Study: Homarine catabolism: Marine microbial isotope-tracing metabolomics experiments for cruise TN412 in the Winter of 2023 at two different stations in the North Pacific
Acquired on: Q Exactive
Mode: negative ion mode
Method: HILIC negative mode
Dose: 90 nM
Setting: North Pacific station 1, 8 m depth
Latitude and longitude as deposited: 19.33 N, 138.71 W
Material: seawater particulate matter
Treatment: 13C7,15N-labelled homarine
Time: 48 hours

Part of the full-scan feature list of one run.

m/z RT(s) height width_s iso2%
267.920 576 1.5e5 12 -
290.007 576 1.5e5 34 -
220.894 576 9.8e4 30 -
265.922 577 3.1e5 11 -
200.823 577 7.7e4 16 -
303.682 577 6.5e4 8 -
151.039 577 5.7e4 12 -
105.045 577 2.3e5 5 -
130.040 577 2.2e5 5 -
131.035 577 2.0e5 5 -
171.067 577 1.9e5 5 -
121.051 577 1.7e5 10 -
134.035 577 1.5e5 5 -
118.040 577 1.5e5 9 -
157.051 577 1.3e5 5 -
261.742 577 9.0e4 12 -
375.772 577 5.2e4 12 -
196.801 577 5.0e4 7 -
78.905 578 7.7e4 7 -
200.797 579 6.5e4 10 -
80.929 580 1.1e5 18 -
78.930 580 8.6e4 20 -
358.857 580 4.9e4 17 -
61.115 581 2.3e5 32 -
175.871 581 1.3e5 14 -
376.867 581 8.4e4 18 -
101.060 582 1.4e5 160 -
298.687 582 1.1e5 20 -
276.821 582 9.5e4 16 -
177.869 583 2.4e5 18 -
115.075 583 2.0e5 70 -
274.823 583 1.3e5 19 -
114.055 583 8.3e4 7 -
278.717 583 7.8e4 19 -
95.975 583 6.3e4 25 -
207.899 583 5.8e4 16 -
226.054 584 1.7e5 5 -
137.035 584 9.4e4 20 -
80.902 584 9.2e4 17 -
78.905 584 8.2e4 9 -
179.867 585 1.0e5 19 -
216.898 585 8.8e4 29 -
203.903 585 7.7e4 21 -
205.901 586 1.2e5 22 -
61.027 586 9.3e4 27 -
286.732 586 8.7e4 14 -
300.684 586 6.2e4 26 -
158.844 587 2.8e5 21 -
143.107 587 1.2e5 116 -
374.869 587 1.1e5 5 -
198.799 587 9.5e4 28 -
373.773 587 7.9e4 15 -
332.860 588 6.9e4 8 -
330.862 588 6.8e4 11 -
61.010 588 5.0e4 7 -
218.896 589 2.2e5 29 -
63.999 589 9.6e4 40 -
284.734 589 7.7e4 12 -
226.922 589 6.3e4 29 -
134.035 590 1.1e5 7 -
129.091 590 8.8e4 39 -
267.736 590 8.2e4 19 -
181.842 590 5.0e4 8 -
292.005 591 1.6e5 32 -
92.024 591 1.6e5 8 -
163.062 591 8.6e4 4 -
111.055 591 8.3e4 8 -
296.689 591 9.8e4 22 -
65.997 591 7.8e4 6 -
108.019 591 4.9e4 6 -
74.993 593 2.1e5 21 -
200.823 593 8.4e4 10 -
84.008 593 6.1e4 44 -
74.024 593 4.5e4 21 -
196.801 593 4.2e4 7 -
358.874 593 1.2e5 13 -
356.876 593 9.8e4 17 -
61.036 593 7.2e4 10 -
202.821 593 5.5e4 11 -
138.907 593 4.0e4 6 -
96.959 593 3.4e4 11 -
118.910 594 6.3e4 14 -
393.914 594 4.7e4 6 -
146.024 594 4.6e4 42 -
123.857 594 3.1e4 18 -
105.045 595 1.7e5 5 -
171.067 595 9.6e4 14 -
144.056 595 5.6e4 10 -
114.935 595 4.2e4 40 -
116.024 595 4.1e4 6 -
212.132 595 3.9e4 49 -
215.069 595 3.8e4 11 -
120.056 596 2.1e5 10 -
131.036 596 1.4e5 11 -
157.051 596 1.2e5 11 -
90.009 596 1.0e5 5 -
133.051 596 1.0e5 15 -
186.078 596 7.7e4 5 -
89.013 596 7.7e4 4 -
61.027 596 7.6e4 16 -
146.072 596 7.2e4 4 -
120.908 597 6.4e4 11 -
283.638 597 4.7e4 49 -
284.268 597 3.5e4 5 -
136.909 597 3.0e4 9 -
74.993 599 2.8e5 8 -
121.029 599 1.0e5 90 -
303.682 599 6.0e4 16 -
115.003 599 2.7e4 9 -
114.019 601 2.5e4 8 -
337.907 602 7.4e4 14 -
267.963 602 3.7e4 14 -
165.894 603 6.3e4 21 -
180.958 605 7.0e4 15 -
148.112 605 3.6e4 43 -
100.985 606 9.8e4 20 -
148.961 606 2.7e4 8 -
107.049 606 2.6e4 8 -
168.050 606 7.3e4 34 -
206.047 606 4.7e4 19 -
122.967 606 4.4e4 15 -
89.013 606 2.8e4 6 -
61.018 607 6.0e4 8 -
116.928 608 1.1e5 23 -
140.965 608 9.1e4 21 -
132.983 608 6.9e4 21 -
61.027 608 6.5e4 13 -
75.993 608 5.0e4 26 -
154.947 608 4.9e4 10 -
137.940 608 4.5e4 42 -
262.124 608 4.4e4 5 -
162.959 608 4.3e4 10 -
211.278 608 4.1e4 34 -
76.969 609 2.9e5 16 -
61.001 609 2.1e5 4 -
253.093 609 1.6e5 12 -
172.957 609 7.6e4 15 -
180.066 609 5.6e4 21 -
333.020 609 5.2e4 13 -
268.071 609 5.0e4 16 -
212.018 609 4.4e4 46 -
127.076 609 3.6e4 10 -
156.942 609 3.6e4 12 -
335.018 610 5.6e4 14 -
92.024 611 2.6e5 5 -
145.051 611 2.6e5 6 -
82.040 611 2.4e5 6 -
68.013 611 2.1e5 6 -
120.056 611 1.8e5 10 -
82.029 611 1.7e5 6 -
159.067 611 1.5e5 6 -
122.035 611 1.5e5 6 -
123.055 611 1.4e5 5 -
110.035 611 1.4e5 6 -
95.024 611 1.3e5 6 -
150.067 611 1.3e5 6 -
66.009 611 1.2e5 6 -
134.035 611 1.2e5 6 -
111.055 611 1.2e5 10 -
107.024 611 1.1e5 9 -
65.997 611 8.3e4 8 -
97.040 611 7.7e4 6 -
121.040 611 7.1e4 8 -
163.896 611 6.8e4 20 -
189.078 611 6.3e4 19 -
111.019 611 5.6e4 15 -
96.056 611 5.4e4 8 -
99.019 611 5.4e4 9 -
108.056 611 5.1e4 8 -
239.113 611 2.3e4 19 -
103.998 612 7.3e4 57 -
76.990 612 5.6e4 41 -
134.960 612 3.4e4 7 -
346.873 612 2.8e4 6 -
260.981 613 1.5e5 14 -
348.870 614 2.5e4 5 -
258.983 615 1.4e5 14 -
129.055 615 4.2e4 26 -
224.013 615 3.4e4 7 -
199.170 615 2.9e4 11 -
222.970 615 2.5e4 7 -
143.107 616 1.1e5 43 -
92.049 616 1.1e5 70 -
141.001 616 8.7e4 33 -
123.901 616 5.7e4 11 -
179.034 616 3.0e4 5 -
71.013 617 6.9e4 29 -
61.004 617 5.4e4 13 -
214.081 617 1.5e5 46 -
61.027 617 6.3e4 25 -
171.138 617 5.9e4 31 -
107.049 617 3.3e4 11 -
136.891 618 1.7e5 34 -
182.930 618 1.3e5 15 -
96.008 618 4.1e4 8 -
197.808 618 3.9e4 17 -
113.060 618 3.6e4 8 -
94.956 618 3.3e4 6 -
87.019 618 2.6e4 7 -
151.039 619 4.3e4 31 -
